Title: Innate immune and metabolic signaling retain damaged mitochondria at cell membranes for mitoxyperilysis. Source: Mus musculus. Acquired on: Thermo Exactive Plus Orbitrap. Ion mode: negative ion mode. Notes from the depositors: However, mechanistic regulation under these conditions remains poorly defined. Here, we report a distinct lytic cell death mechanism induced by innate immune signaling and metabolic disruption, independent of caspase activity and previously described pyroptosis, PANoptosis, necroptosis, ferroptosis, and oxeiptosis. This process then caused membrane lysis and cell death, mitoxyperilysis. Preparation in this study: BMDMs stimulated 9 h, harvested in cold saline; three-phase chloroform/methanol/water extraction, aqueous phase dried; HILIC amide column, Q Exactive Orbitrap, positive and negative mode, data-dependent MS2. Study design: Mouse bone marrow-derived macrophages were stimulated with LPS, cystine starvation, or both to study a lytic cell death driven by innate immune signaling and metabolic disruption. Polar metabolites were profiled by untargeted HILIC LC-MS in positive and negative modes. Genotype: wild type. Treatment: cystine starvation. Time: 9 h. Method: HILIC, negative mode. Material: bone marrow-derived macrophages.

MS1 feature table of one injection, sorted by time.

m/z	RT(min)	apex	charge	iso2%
807.5060	5.34	4.9e5	1	-
758.5018	5.34	4.5e5	1	-
61.0176	5.34	4.0e5	-	-
732.4842	5.34	4.0e5	1	-
117.0194	5.34	3.3e5	-	-
149.0278	5.34	2.7e5	-	-
176.0387	5.34	2.1e5	-	-
134.8661	5.34	1.6e5	-	-
136.8631	5.34	1.5e5	-	-
297.1528	5.34	1.2e5	-	-
115.0037	5.34	1.1e5	-	-
132.8679	5.38	7.0e5	-	-
134.8948	5.38	3.5e5	-	-
160.0616	5.38	2.5e5	-	-
700.5318	5.38	1.0e5	-	-
282.2517	5.38	9.2e4	-	-
136.8917	5.38	8.5e4	-	-
179.0381	5.38	6.6e4	-	-
155.0018	5.42	4.2e5	-	-
215.0514	5.42	2.5e5	-	-
303.2328	5.42	2.1e5	1	-
116.9724	5.42	1.1e5	-	-
742.5416	5.42	5.8e4	-	-
177.1131	5.42	4.4e4	-	-
379.2521	5.42	4.0e4	-	-
119.0170	5.46	2.3e5	-	-
134.0473	5.46	1.9e5	-	-
139.9751	5.46	1.0e5	-	-
143.0826	5.46	1.0e5	-	-
351.2209	5.46	8.7e4	-	-
289.0868	5.46	6.0e4	-	-
247.0586	5.46	5.6e4	-	-
231.0637	5.46	5.1e4	-	-
166.0146	5.46	4.4e4	-	-
102.0196	5.46	3.4e4	-	-
239.0925	5.46	3.3e4	-	-
151.0401	5.50	3.8e5	1	-
233.1546	5.50	1.9e5	-	-
337.2360	5.50	1.0e5	-	-
233.1029	5.50	8.0e4	-	-
365.2673	5.50	6.0e4	-	-
305.2484	5.50	4.6e4	-	-
223.0198	5.50	4.6e4	-	-
107.0502	5.50	3.9e4	-	-
103.9567	5.50	3.7e4	-	-
61.9930	5.50	3.7e4	-	-
273.1269	5.54	1.6e5	2	-
233.0428	5.54	6.4e4	-	-
305.0229	5.54	3.8e4	-	-
61.9824	5.54	3.4e4	-	-
233.0276	5.58	1.3e5	-	-
124.9880	5.58	1.2e5	-	-
147.9465	5.58	9.1e4	-	-
307.0775	5.58	5.3e4	-	-
149.9446	5.58	4.3e4	-	-
212.9790	5.58	3.6e4	-	-
179.0924	5.58	3.1e4	-	-
63.9921	5.62	3.9e5	-	-
300.0393	5.62	2.2e5	1	-
143.9914	5.62	1.3e5	-	-
141.9237	5.62	1.2e5	-	-
112.9856	5.62	6.1e4	-	-
62.0008	5.62	3.6e4	-	-
123.9021	5.67	1.0e6	-	-
125.9001	5.67	8.1e5	-	-
127.8973	5.67	1.9e5	-	-
62.9849	5.67	1.2e5	-	-
197.0430	5.67	1.2e5	-	-
119.9470	5.71	1.2e5	-	-
121.9440	5.71	4.1e4	-	-
158.8708	5.75	7.4e4	-	-
71.0498	5.75	7.4e4	-	-
160.8679	5.75	4.2e4	-	-
231.9433	5.75	3.8e4	-	-
172.9986	5.75	3.5e4	-	-
201.9059	5.75	3.3e4	-	-
146.9660	5.79	9.7e5	-	-
161.9136	5.79	1.6e5	-	-
200.0175	5.79	7.6e4	-	-
62.9848	5.83	1.1e5	-	-
112.9880	5.83	7.8e4	1	-
61.9749	5.83	3.1e4	-	-
176.8172	5.87	5.0e4	-	-
239.0146	5.87	3.2e4	-	-
61.9929	5.91	4.5e4	-	-
165.8943	5.96	2.6e5	-	-
163.8965	5.96	2.3e5	-	-
160.8429	5.96	2.2e5	-	-
315.9738	5.96	1.6e5	1	54
158.8450	5.96	1.0e5	-	-
162.8409	5.96	1.0e5	-	-
313.9758	5.96	1.0e5	1	-
222.7646	5.96	8.5e4	-	-
180.8420	5.96	8.2e4	-	-
178.8440	5.96	7.3e4	-	-
224.7626	5.96	6.5e4	-	-
250.7656	5.96	6.1e4	-	-
180.8269	5.96	6.1e4	-	-
246.7695	5.96	3.3e4	-	-
169.8496	6.00	9.3e5	1	27
167.8516	6.00	6.2e5	1	-
182.8248	6.00	1.0e5	-	-
248.7675	6.00	7.9e4	-	-
184.8227	6.00	4.8e4	-	-
220.7665	6.00	3.7e4	-	-
61.9827	6.04	3.4e4	-	-
167.0382	6.16	8.8e4	1	-
133.9917	6.33	6.8e4	1	-
180.0335	6.37	5.1e4	-	-
149.9051	6.37	4.7e4	-	-
62.9920	6.37	3.9e4	-	-
160.8679	6.37	3.6e4	-	-
89.0242	6.41	8.7e4	-	-
158.8708	6.41	6.7e4	-	-
61.9928	6.45	3.5e4	-	-
255.2328	6.49	6.5e5	1	1
283.2641	6.49	5.3e5	1	-
141.0169	6.49	1.5e5	1	-
215.0513	6.49	1.4e5	-	-
233.0275	6.49	7.2e4	-	-
147.9464	6.49	5.0e4	-	-
126.9049	6.49	4.8e4	-	-
233.1544	6.49	4.8e4	-	-
132.8678	6.53	8.5e4	-	-
137.9405	6.53	5.3e4	-	-
134.8648	6.53	5.1e4	-	-
149.0607	6.53	3.8e4	-	-
152.9863	6.57	3.6e5	1	4
144.0454	6.57	7.8e4	1	-
156.9964	6.57	3.3e4	-	-
149.9050	6.57	3.3e4	-	-
119.9761	6.66	1.6e5	-	-
192.9892	6.70	5.8e4	-	-
241.2170	6.78	4.0e4	-	-
199.1702	6.78	3.9e4	-	-
213.1859	6.78	3.3e4	1	-
207.9531	6.82	5.2e4	-	-
126.9049	6.82	4.8e4	-	-
227.2015	6.82	4.5e4	-	-
189.0178	6.87	5.1e4	-	-
121.0295	6.99	1.8e5	1	-
79.9570	6.99	7.0e4	-	-
185.1545	6.99	3.8e4	-	-
140.9863	7.03	3.2e5	-	-
171.1390	7.03	1.1e5	1	-
143.1076	7.03	5.0e4	-	-
157.1233	7.07	1.4e5	1	-
185.1181	7.07	6.8e4	-	-
79.9570	7.11	7.0e4	-	-
61.9930	7.11	3.6e4	-	-
124.9798	7.11	3.3e4	-	-
288.9913	7.15	2.5e5	-	-
163.8964	7.15	2.3e5	-	-
165.8943	7.15	2.2e5	-	-
229.0384	7.15	2.1e5	-	-
100.9608	7.15	3.4e4	-	-
197.0487	7.20	1.5e5	-	-
78.9109	7.20	7.3e4	-	-
80.9351	7.20	4.9e4	-	-
80.9056	7.20	3.6e4	-	-
277.0173	7.20	3.2e4	-	-
185.0123	7.24	1.5e5	-	-
315.9737	7.24	1.3e5	-	-
80.8970	7.24	1.1e5	-	-
286.7306	7.24	5.1e4	-	-
198.7987	7.24	4.8e4	-	-
395.0531	7.24	3.8e4	-	-
80.9268	7.24	3.5e4	-	-
78.9294	7.24	3.4e4	-	-
158.8449	7.28	5.6e5	-	-
177.8694	7.28	4.8e5	-	-
224.7624	7.28	2.8e5	-	-
126.9358	7.28	2.1e5	-	-
78.9111	7.28	2.0e5	-	-
165.0226	7.28	1.9e5	-	-
80.9086	7.28	1.9e5	-	-
128.9329	7.28	1.9e5	-	-
84.9429	7.28	1.8e5	-	-
82.9457	7.28	1.8e5	-	-
301.6827	7.28	1.2e5	-	-
78.9001	7.28	1.1e5	-	-
246.7696	7.28	1.0e5	-	-
78.9260	7.28	1.0e5	-	-
80.9242	7.28	1.0e5	-	-
78.9367	7.28	1.0e5	-	-
80.9354	7.28	9.7e4	-	-
276.8197	7.28	8.2e4	-	-
200.9862	7.28	6.2e4	-	-
346.9796	7.28	5.0e4	-	-
78.9084	7.28	4.8e4	-	-
78.9384	7.28	4.7e4	-	-
80.9060	7.28	4.7e4	-	-
248.9729	7.28	4.6e4	-	-
78.9283	7.28	4.0e4	-	-
218.8959	7.28	3.8e4	-	-
61.9827	7.28	3.7e4	-	-
143.9123	7.28	3.5e4	-	-
80.9272	7.28	3.5e4	-	-
180.8269	7.32	7.3e5	-	-
178.8440	7.32	6.7e5	-	-
184.8228	7.32	6.5e5	-	-
162.8409	7.32	6.0e5	-	-
222.7646	7.32	4.0e5	-	-
248.7675	7.32	2.3e5	-	-
250.7656	7.32	2.0e5	-	-
179.8673	7.32	2.0e5	-	-
175.8714	7.32	1.8e5	-	-
303.6808	7.32	1.2e5	-	-
274.8217	7.32	7.2e4	-	-
226.7607	7.32	6.8e4	-	-
224.8835	7.32	6.8e4	-	-
226.8817	7.32	6.4e4	-	-
313.9758	7.32	6.3e4	-	-
305.6789	7.32	5.5e4	-	-
252.7637	7.32	4.8e4	-	-
82.9913	7.32	4.6e4	-	-
151.0429	7.32	4.3e4	-	-
393.0552	7.32	3.9e4	-	-
299.6848	7.32	3.1e4	-	-
180.8420	7.36	6.8e5	-	-
220.7665	7.36	1.5e5	-	-
80.8975	7.36	1.1e5	-	-
317.9716	7.36	9.4e4	-	-
194.0127	7.36	9.0e4	-	-
179.8441	7.36	8.7e4	-	-
80.9079	7.36	7.5e4	-	-
181.8421	7.36	6.7e4	-	-
78.9382	7.36	5.5e4	-	-
78.9266	7.36	4.4e4	-	-
284.7326	7.36	4.1e4	-	-
80.9248	7.36	3.8e4	-	-
196.8007	7.36	3.7e4	-	-
80.9010	7.36	3.4e4	-	-
138.8754	7.36	3.3e4	-	-
78.9037	7.36	3.3e4	-	-
176.8496	7.36	3.3e4	-	-
115.9396	7.36	3.1e4	-	-
819.5206	7.40	4.8e4	-	-
199.0069	7.40	3.9e4	-	-
170.9968	7.44	2.0e5	-	-
158.9390	7.44	6.4e4	-	-
182.9884	7.44	3.5e4	-	-
281.0591	7.48	1.2e5	2	-
159.0662	7.48	1.2e5	1	-
143.1077	7.48	1.1e5	-	-
176.8172	7.48	6.0e4	-	-
153.9816	7.52	5.3e5	-	-
773.5377	7.52	3.1e5	1	9
167.0019	7.52	1.7e5	-	-
79.9571	7.52	1.2e5	-	-
314.0253	7.52	9.4e4	2	-
178.8152	7.52	9.4e4	-	-
745.5047	7.52	7.7e4	1	-
151.0433	7.52	6.6e4	-	-
197.0488	7.52	4.9e4	-	-
61.9928	7.52	4.7e4	-	-
138.9706	7.52	4.6e4	-	-
771.5222	7.52	3.9e4	1	-
181.0176	7.52	3.6e4	-	-
135.9710	7.56	1.0e6	1	-
116.9344	7.56	7.5e5	-	-
157.1234	7.56	2.7e5	-	-
216.9810	7.56	2.1e5	-	-
129.0921	7.56	1.9e5	1	-
80.9649	7.56	9.7e4	-	-
747.5210	7.56	6.8e4	1	-
242.4974	7.56	6.7e4	-	-
115.0037	7.56	5.3e4	-	-
227.2014	7.56	4.7e4	-	-
123.9750	7.56	4.5e4	-	-
126.9049	7.56	3.9e4	-	-
199.1339	7.56	3.7e4	-	-
135.9451	7.60	1.4e5	-	-
149.0607	7.60	5.4e4	-	-
61.9826	7.60	3.6e4	-	-
61.9930	7.60	3.3e4	-	-
213.1859	7.60	3.1e4	-	-
185.1545	7.64	4.5e4	-	-
199.1702	7.64	4.5e4	-	-
181.0176	7.64	3.9e4	-	-
241.9962	7.69	1.0e6	-	-
125.9000	7.69	6.9e5	-	-
255.2328	7.69	6.0e5	1	-
283.2640	7.69	4.2e5	1	2
242.9944	7.69	2.8e5	2	-
143.0713	7.69	2.6e5	1	-
115.0764	7.69	1.6e5	1	-
242.4976	7.69	1.2e5	-	-
281.2483	7.69	8.2e4	1	-
269.1310	7.73	7.1e5	-	-
129.0195	7.73	5.1e5	-	-
87.0086	7.73	3.0e5	-	-
141.0170	7.73	1.9e5	-	-
171.1390	7.73	1.2e5	-	-
143.0349	7.73	1.0e5	-	-
98.0247	7.73	7.5e4	-	-
158.0610	7.73	6.4e4	-	-
277.1441	7.73	6.2e4	-	-
163.0400	7.73	5.5e4	-	-
185.1182	7.73	4.9e4	-	-
265.0746	7.73	4.5e4	-	-
303.2327	7.73	4.4e4	1	-
179.0713	7.73	3.8e4	-	-
171.1027	7.77	3.0e5	1	-
96.9600	7.77	6.1e4	-	-
170.0903	7.77	5.4e4	-	-
137.9667	7.77	3.1e4	-	-
214.0332	7.81	1.1e5	-	-
211.0586	7.81	9.9e4	-	-
183.0331	7.81	5.2e4	-	-
657.8923	7.81	3.5e4	-	-
178.0179	7.81	3.3e4	-	-
101.0608	7.85	3.5e5	1	-
145.0506	7.85	2.0e5	-	-
187.0143	7.85	1.5e5	1	38
127.0401	7.85	9.7e4	-	-
213.0556	7.85	8.9e4	1	-
161.0454	7.85	4.6e4	-	-
129.0717	7.85	4.6e4	-	-
60.0167	7.85	4.2e4	-	-
194.0128	7.85	4.2e4	-	-
155.0350	7.85	3.5e4	-	-
341.2697	7.85	3.2e4	-	-
169.0871	7.89	8.5e5	-	-
151.0168	7.89	5.8e5	-	-
293.1756	7.89	3.0e5	1	-
153.0138	7.89	1.4e5	-	-
196.0284	7.89	1.3e5	-	-
118.9905	7.89	9.4e4	-	-
239.0592	7.89	7.5e4	-	-
353.0488	7.89	7.0e4	1	-
313.2385	7.89	5.5e4	-	-
116.9724	7.89	4.4e4	-	-
207.9532	7.89	4.0e4	-	-
248.0797	7.89	3.4e4	-	-
236.1053	7.89	3.2e4	-	-
140.0101	7.93	7.0e4	-	-
88.0038	7.93	3.8e4	-	-
146.9660	7.97	3.7e5	-	-
183.9999	7.97	1.8e5	-	-
123.0121	7.97	7.5e4	-	-
94.9949	7.97	7.1e4	-	-
329.1524	7.97	6.0e4	1	29
164.0353	7.97	5.8e4	-	-
157.0869	7.97	5.4e4	-	-
78.9856	7.97	3.6e4	-	-
197.0607	7.97	3.1e4	-	-
87.0450	8.02	1.1e5	-	-
134.8661	8.02	9.8e4	-	-
149.9051	8.02	4.3e4	-	-
217.1079	8.06	6.1e4	-	-
278.1162	8.06	4.7e4	-	-
179.0295	8.10	4.7e5	1	2
99.0088	8.10	1.5e5	-	-
137.0277	8.10	8.8e4	-	-
172.9986	8.10	7.6e4	-	-
173.0455	8.10	6.7e4	-	-
183.1026	8.10	5.2e4	-	-
121.0296	8.14	7.1e5	-	-
127.8974	8.14	3.2e5	-	-
747.5205	8.14	2.6e5	1	10
172.9914	8.14	2.3e5	1	11
233.0276	8.14	1.8e5	1	-
159.0299	8.14	1.7e5	-	-
160.8680	8.14	6.2e4	-	-
171.8319	8.14	4.9e4	-	-
745.5048	8.14	3.3e4	-	-
215.0514	8.18	4.9e5	1	-
158.8709	8.18	1.7e5	-	-
112.9994	8.18	6.6e4	-	-
113.0245	8.18	5.6e4	-	-
482.2945	8.18	4.9e4	-	-
162.8662	8.18	4.2e4	-	-
141.0558	8.18	3.7e4	-	-
162.0196	8.18	3.7e4	-	-
69.0342	8.18	3.4e4	-	-
155.0211	8.18	3.3e4	-	-
144.0455	8.22	2.0e5	-	-
71.0499	8.22	1.8e5	-	-
261.0224	8.22	1.3e5	-	-
147.0121	8.22	5.6e4	-	-
149.0244	8.22	4.0e4	-	-
195.0663	8.22	3.3e4	-	-
71.0135	8.26	1.7e5	-	-
426.3412	8.26	5.8e4	1	-
462.3177	8.26	4.7e4	1	42
211.0974	8.26	4.3e4	-	-
170.0822	8.26	3.5e4	-	-
152.0022	8.26	3.3e4	-	-
231.1236	8.31	1.0e5	-	-
243.0459	8.31	6.8e4	-	-
171.8319	8.31	6.4e4	-	-
159.1026	8.31	3.1e4	-	-
370.2786	8.35	1.2e5	1	-
153.0324	8.35	8.4e4	-	-
406.2553	8.35	7.7e4	1	37
405.2218	8.35	6.8e4	-	-
182.0459	8.35	6.4e4	-	-
571.1663	8.35	4.6e4	-	-
391.2062	8.39	8.0e4	-	-
